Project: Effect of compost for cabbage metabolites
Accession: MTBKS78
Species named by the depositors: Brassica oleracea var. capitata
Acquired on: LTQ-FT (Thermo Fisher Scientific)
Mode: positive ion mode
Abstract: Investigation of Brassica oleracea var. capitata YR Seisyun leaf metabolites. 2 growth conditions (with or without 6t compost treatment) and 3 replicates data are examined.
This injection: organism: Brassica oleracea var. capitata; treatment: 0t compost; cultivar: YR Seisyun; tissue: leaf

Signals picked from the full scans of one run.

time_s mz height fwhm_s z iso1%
2202 126.543 2.5e5 10 - -
2202 726.359 1.9e5 230 - -
2202 254.085 1.7e5 13 1 19
2202 126.544 9.1e4 10 - -
2202 252.582 5.0e4 8 - -
2203 253.086 6.5e6 14 1 2
2203 126.544 7.4e4 11 - -
2203 861.358 7.2e4 14 1 60
2203 126.542 5.3e4 16 - -
2205 126.543 1.7e5 14 - -
2205 236.183 8.7e4 6 - -
2206 727.362 6.1e4 232 - -
2208 266.232 5.9e4 53 - -
2212 236.184 9.4e4 11 - -
2217 518.323 8.9e4 9 1 24
2220 469.353 7.1e4 15 - -
2223 236.184 9.7e4 21 - -
2230 235.180 4.3e5 21 - -
2243 235.180 4.5e5 13 1 23
2246 253.086 7.7e4 10 - -
2254 518.324 1.4e5 12 1 20
2254 469.353 7.3e4 145 - -
2256 380.032 2.0e5 1118 - -
2268 540.946 8.1e4 55 - -
2271 235.180 4.6e5 34 1 22
2285 235.180 4.7e5 9 1 23
2303 380.032 2.0e5 26 - -
2303 540.946 9.8e4 159 - -
2304 235.180 4.7e5 24 - -
2318 378.039 5.5e4 79 - -
2320 235.180 4.7e5 38 1 25
2339 378.039 5.2e4 19 - -
2356 235.180 4.7e5 14 - -
2356 520.339 7.4e4 10 1 23
2361 236.184 1.2e5 12 - -
2370 235.176 8.1e4 19 - -
2371 235.180 4.9e5 20 - -
2378 469.353 6.7e4 59 - -
2381 380.032 2.0e5 60 - -
2388 235.180 4.9e5 7 - -
2388 378.031 1.1e5 2101 - -
2390 378.039 6.0e4 37 1 10
2395 520.339 1.1e5 12 1 26
2400 236.184 1.3e5 64 - -
2404 236.184 9.8e4 12 - -
2410 235.180 4.8e5 22 - -
2410 377.041 1.2e5 241 - -
2410 708.467 6.4e4 470 - -
2412 376.305 5.2e4 12 1 21
2415 380.032 2.0e5 55 1 22
2417 378.040 5.4e4 13 - -
2427 432.237 6.1e5 7 1 43
2429 376.305 5.9e4 12 1 24
2431 415.211 1.1e6 13 1 17
2431 846.443 4.7e5 13 1 59
2431 532.290 2.4e5 17 1 31
2431 415.207 1.8e5 13 1 17
2431 415.200 1.4e5 13 1 21
2431 531.274 9.4e4 9 1 20
2431 432.225 8.7e4 14 1 23
2431 846.396 7.1e4 11 1 54
2431 299.149 6.6e4 7 - -
2432 432.238 1.0e6 9 1 25
2432 235.180 4.9e5 22 1 19
2432 790.242 2.5e5 14 1 35
2432 1023.484 2.0e5 13 1 62
2432 649.384 1.1e5 13 1 44
2432 415.217 8.4e4 13 1 20
2432 867.372 7.0e4 13 1 45
2432 794.235 5.1e4 14 1 31
2434 236.184 1.2e5 25 - -
2434 446.253 6.4e4 16 1 25
2441 698.535 6.0e4 9 1 52
2442 235.180 5.0e5 21 - -
2442 284.331 3.0e5 11 1 19
2442 379.038 9.5e4 190 - -
2446 380.032 2.0e5 54 - -
2450 779.541 7.6e4 157 1 36
2452 469.353 5.5e4 55 - -
2458 235.180 4.9e5 13 - -
2469 778.538 1.4e5 180 - -
2469 378.039 5.6e4 30 - -
2478 454.292 1.1e5 12 - -
2482 377.041 1.2e5 38 - -
2482 376.042 6.2e4 412 - -
2489 469.353 5.5e4 86 - -
2497 707.464 1.4e5 541 - -
2499 378.039 5.9e4 12 - -
2502 338.341 6.5e4 123 1 28
2504 380.032 1.9e5 13 1 21
2505 235.180 4.9e5 13 1 19
2510 496.339 1.6e5 13 1 25
2512 833.518 6.9e4 466 - -
2514 235.180 5.1e5 17 - -
2524 379.038 1.0e5 175 1 20
2525 380.032 2.1e5 39 - -
2530 235.180 5.0e5 7 - -
2539 235.180 5.1e5 12 - -
2549 235.180 5.2e5 14 - -
2561 378.040 5.8e4 22 - -
2571 724.491 5.7e4 253 - -
2573 235.180 5.2e5 21 - -
2594 378.040 6.1e4 15 - -
2595 235.180 5.2e5 32 1 25
2595 380.032 2.1e5 68 1 18
2595 469.353 5.1e4 17 - -
2602 540.612 1.2e5 469 1 10
2606 621.271 9.1e4 61 - -
2619 378.039 6.3e4 38 - -
2621 377.041 1.4e5 111 - -
2621 1018.594 5.3e4 12 1 51
2642 236.184 1.0e5 11 - -
2645 380.032 2.0e5 41 - -
2645 236.184 1.3e5 35 - -
2657 380.032 2.1e5 21 1 18
2673 235.180 5.8e5 59 1 22
2678 380.032 2.1e5 41 - -
2678 236.184 1.3e5 11 - -
2678 938.593 6.1e4 58 1 39
2678 1120.728 5.3e4 638 - -
2680 954.615 4.8e5 74 1 55
2682 954.558 6.5e4 75 1 64
2683 613.458 5.3e4 62 - -
2689 236.184 1.2e5 23 - -
2691 775.536 1.7e5 67 1 45
2691 937.589 1.2e5 65 - -
2692 613.482 5.3e5 67 1 33
2706 235.180 5.6e5 39 - -
2717 380.032 1.9e5 9 - -
2719 235.180 5.5e5 10 - -
2724 380.032 2.0e5 8 1 22
2732 235.180 5.5e5 11 1 24
2737 377.041 1.5e5 74 - -
2737 828.511 6.2e4 11 1 44
2739 716.567 9.5e4 73 1 40
2742 235.180 5.6e5 39 - -
2742 380.032 2.0e5 27 1 20
2774 380.032 2.2e5 11 1 18
2798 756.554 5.2e4 149 - -
2808 380.032 2.2e5 41 1 18
2822 236.184 1.4e5 29 - -
2824 380.032 2.2e5 46 - -
2824 379.038 1.0e5 175 - -
2825 236.184 1.3e5 10 - -
2844 554.176 6.3e4 337 - -
2845 236.184 1.2e5 25 - -
2852 235.180 5.7e5 18 - -
2854 235.176 8.8e4 89 - -
2860 856.543 6.1e4 11 1 47
2861 377.041 1.5e5 84 - -
2876 377.041 1.4e5 15 - -
2878 235.180 5.9e5 28 1 21
2878 381.035 4.9e4 29 - -
2881 377.041 1.3e5 13 - -
2884 236.184 1.3e5 36 - -
2901 235.180 5.9e5 31 - -
2901 380.032 2.4e5 68 - -
2901 377.041 1.5e5 30 - -
2914 716.567 3.7e5 53 1 38
2921 235.180 5.7e5 9 - -
2929 236.184 1.1e5 6 1 7
2934 235.180 5.9e5 16 - -
2934 380.032 2.3e5 21 - -
2936 377.041 1.5e5 16 - -
2949 235.180 6.1e5 14 - -
2955 628.194 6.9e4 364 - -
2958 235.180 5.9e5 15 1 22
2961 235.176 9.0e4 14 1 12
2962 380.032 2.4e5 24 - -
2979 235.180 5.9e5 15 1 20
2984 380.032 2.4e5 21 1 19
2984 236.184 1.3e5 32 - -
2986 378.035 7.9e5 1516 - -
2991 585.429 5.0e4 32 1 38
2992 747.505 2.1e5 33 1 52
2992 864.584 5.6e4 29 1 47
2992 626.478 5.2e4 27 1 53
2994 585.451 6.1e5 33 1 36
2996 769.486 1.1e5 41 1 43
2996 1355.779 8.5e4 39 1 83
2998 764.514 5.4e4 38 - -
2999 764.531 4.7e5 39 1 54
2999 764.492 6.7e4 41 1 57
2999 1123.716 5.8e4 64 - -
3010 235.180 5.9e5 19 1 19
3010 380.032 2.3e5 19 - -
3011 986.605 6.3e4 20 1 69
3015 377.041 1.5e5 79 - -
3016 780.554 1.7e5 90 - -
3016 381.035 4.9e4 50 - -
3023 236.184 1.4e5 10 - -
3028 732.562 1.1e6 30 1 41
3028 781.557 9.0e4 93 - -
3030 732.579 8.1e4 28 - -
3032 732.528 1.3e5 30 1 33
3039 380.032 2.4e5 7 1 21
3039 236.184 1.4e5 7 - -
3049 380.032 2.5e5 12 - -
3051 377.041 1.7e5 56 - -
3058 235.180 6.2e5 51 1 19
3059 380.032 2.5e5 10 - -
3059 1123.715 7.0e4 46 - -
3061 738.479 5.3e4 13 1 35
3062 768.562 8.5e4 26 1 56
3062 280.263 5.8e4 10 - -
3064 724.491 7.3e4 38 1 43
3064 381.035 5.5e4 10 - -
3072 380.032 2.4e5 23 1 22
3074 236.184 1.3e5 8 - -
3079 235.180 6.4e5 15 - -
3080 796.521 6.0e4 12 1 51
3089 732.529 9.4e4 33 1 34
3091 732.562 8.1e5 34 1 41
3091 308.000 4.9e4 24 - -
3093 732.579 6.0e4 33 1 43
3094 378.035 9.7e5 144 1 12
3106 235.180 6.6e5 22 1 25
3106 1124.721 6.4e4 69 - -
3108 380.032 2.7e5 15 - -
3108 391.284 5.0e4 6 - -
3108 1141.659 4.8e4 487 1 37
3109 810.399 4.8e4 32 - -
3114 235.180 7.1e5 12 1 24
3114 377.041 1.8e5 51 1 7
3117 380.032 2.8e5 24 - -
3122 391.284 1.3e5 15 1 30
3123 236.184 1.5e5 8 - -
3123 796.521 7.3e4 12 1 57
3129 235.180 6.7e5 23 - -
3129 379.038 1.1e5 158 - -
3129 957.634 6.8e4 27 1 33
3132 1123.715 8.6e4 36 - -
3134 236.184 1.3e5 11 - -
3137 380.032 2.4e5 9 - -
3137 956.631 1.3e5 27 - -
3141 236.184 1.3e5 5 - -
3146 380.032 2.4e5 19 1 18
3146 842.672 1.4e5 61 1 54
3147 235.180 6.2e5 9 - -
3155 378.035 7.0e5 21 - -
3155 235.180 5.9e5 13 1 20
3159 607.249 7.7e4 21 - -
3159 608.316 5.3e4 27 1 22
3159 1216.569 5.0e4 30 1 41
3160 607.268 4.2e5 27 1 38
3160 303.640 9.1e4 23 2 39
3163 607.291 3.4e6 29 1 42
3163 724.371 1.6e5 29 1 48
3163 303.646 1.3e5 27 2 43
3163 1213.578 1.1e5 17 1 90
3163 794.578 8.4e4 30 - -
3166 1105.668 5.8e4 332 - -
3167 380.032 1.9e5 9 - -
3167 655.276 5.3e4 26 - -
3172 235.180 5.8e5 17 1 21
3175 380.032 1.9e5 6 1 18
3176 378.035 6.7e5 6 - -
3176 1123.751 4.8e4 257 1 71
3178 1124.682 7.5e5 405 - -
3182 1125.686 2.8e5 348 - -
3185 380.032 2.1e5 10 1 19
3185 1140.656 1.2e5 567 - -
3186 236.184 1.3e5 35 - -
3186 377.041 1.3e5 33 1 7
3189 378.035 7.1e5 13 - -
3189 1124.609 8.0e4 276 - -
3189 816.657 7.8e4 52 - -
3195 235.165 5.9e4 29 - -
3198 726.360 7.2e5 176 1 37
3198 380.032 2.1e5 37 1 22
3199 235.180 5.7e5 10 - -
3201 1139.653 1.8e5 495 - -
3201 726.326 7.7e4 157 - -
3202 495.114 5.0e4 108 - -
3204 1124.721 6.3e4 12 - -
3208 235.165 7.0e4 10 1 14
3214 728.366 4.9e4 122 - -
3215 1123.679 1.1e6 428 - -
3221 378.035 7.0e5 9 - -
3221 235.180 6.0e5 12 - -
3223 377.041 1.3e5 26 - -
3224 824.553 1.2e5 19 1 51
3226 235.165 7.3e4 37 - -
3228 380.032 2.0e5 8 - -
3231 236.184 1.3e5 14 - -
3232 235.178 1.4e5 64 - -
3232 1126.689 7.4e4 293 - -
3237 380.032 2.1e5 8 - -
3238 235.180 5.8e5 17 1 24
3240 378.035 7.1e5 41 - -
3240 377.041 1.4e5 41 - -
3242 380.032 2.0e5 34 - -
3249 235.166 4.8e4 8 - -
3265 766.547 1.9e5 30 - -
3266 282.279 2.2e5 16 1 24
3266 771.502 5.0e4 30 1 48
3268 282.277 5.1e4 14 - -
3270 767.550 9.0e4 27 1 29
3276 378.035 6.8e5 18 - -
3276 380.032 2.1e5 6 - -
3279 1124.721 4.9e4 17 - -
3281 235.180 5.8e5 11 - -
3289 379.038 9.2e4 19 - -
3295 236.184 1.2e5 6 1 8
3303 609.236 8.3e4 8 - -
3303 378.018 5.4e4 12 - -
3304 376.038 2.1e6 11 1 15
3304 540.612 8.0e5 12 3 70
3304 380.032 5.4e5 12 1 16
3304 1101.699 4.7e5 15 1 65
3304 609.258 3.0e5 15 1 27
3304 810.374 1.8e5 27 2 77
3304 625.276 8.4e4 28 - -
3304 304.634 5.1e4 28 2 37
3306 609.280 3.0e6 25 1 26
3306 810.918 1.0e6 25 1 14
3306 235.180 8.9e5 8 1 23
3306 811.420 4.9e5 25 1 10
3306 810.399 1.8e5 27 2 86
3306 304.641 1.1e5 27 - -
3306 1361.766 1.0e5 16 1 33
3306 818.414 1.0e5 28 - -
3306 188.020 8.9e4 11 - -
3306 376.046 8.0e4 14 1 12
3306 551.853 7.7e4 12 - -
3306 545.944 5.1e4 12 3 73
3309 308.001 6.6e5 7 1 20
3310 377.043 1.6e5 9 1 17
3310 1080.889 5.1e4 12 - -
3312 810.416 1.2e6 25 - -
3312 235.180 6.9e5 7 1 18
3312 311.995 2.4e5 20 - -
3312 235.179 1.1e5 7 - -
3312 1361.264 1.1e5 23 - -
3312 304.642 8.9e4 7 - -
3312 818.916 8.5e4 28 - -
3312 1114.554 6.6e4 12 2 109
3312 641.271 6.1e4 30 - -
3322 609.268 1.2e5 10 - -
3322 311.001 1.1e5 9 - -
3322 307.998 1.1e5 32 - -
3322 308.003 9.2e4 25 - -
3322 307.994 7.7e4 32 1 24
3322 265.954 6.3e4 19 - -
3325 309.004 1.2e5 10 - -
3331 376.039 1.0e5 6 - -
3331 309.005 7.3e4 10 - -
3332 235.180 2.8e5 10 - -
3332 311.995 1.7e5 34 - -
3332 378.035 1.1e5 9 - -
3332 311.001 9.3e4 12 1 4
3332 267.951 5.7e4 16 - -
3345 235.180 2.1e5 6 - -
3345 376.038 9.1e4 13 - -
3345 311.001 6.4e4 18 - -
3345 309.004 6.3e4 13 - -
3351 308.000 4.8e5 19 - -
3351 235.180 2.1e5 24 - -
3351 609.269 7.8e4 78 - -
3351 378.035 7.2e4 21 1 13
3353 311.001 6.8e4 30 - -
3360 265.953 5.1e4 6 - -
3362 235.181 2.4e5 6 1 20
3362 376.038 9.6e4 18 1 14
3362 311.001 8.3e4 6 1 3
3362 309.004 7.5e4 47 - -
3362 308.005 6.1e4 7 - -
3372 235.181 1.4e5 6 - -
3378 609.291 5.6e4 14 - -
3387 235.180 1.8e5 6 - -
3387 378.035 6.6e4 6 - -
3387 311.001 5.4e4 14 - -
3395 311.001 6.5e4 8 - -
3396 235.180 2.1e5 14 1 21
3396 311.995 1.2e5 18 1 17
3396 376.038 8.6e4 44 - -
3396 378.035 7.1e4 21 - -
3409 235.180 1.4e5 11 1 27
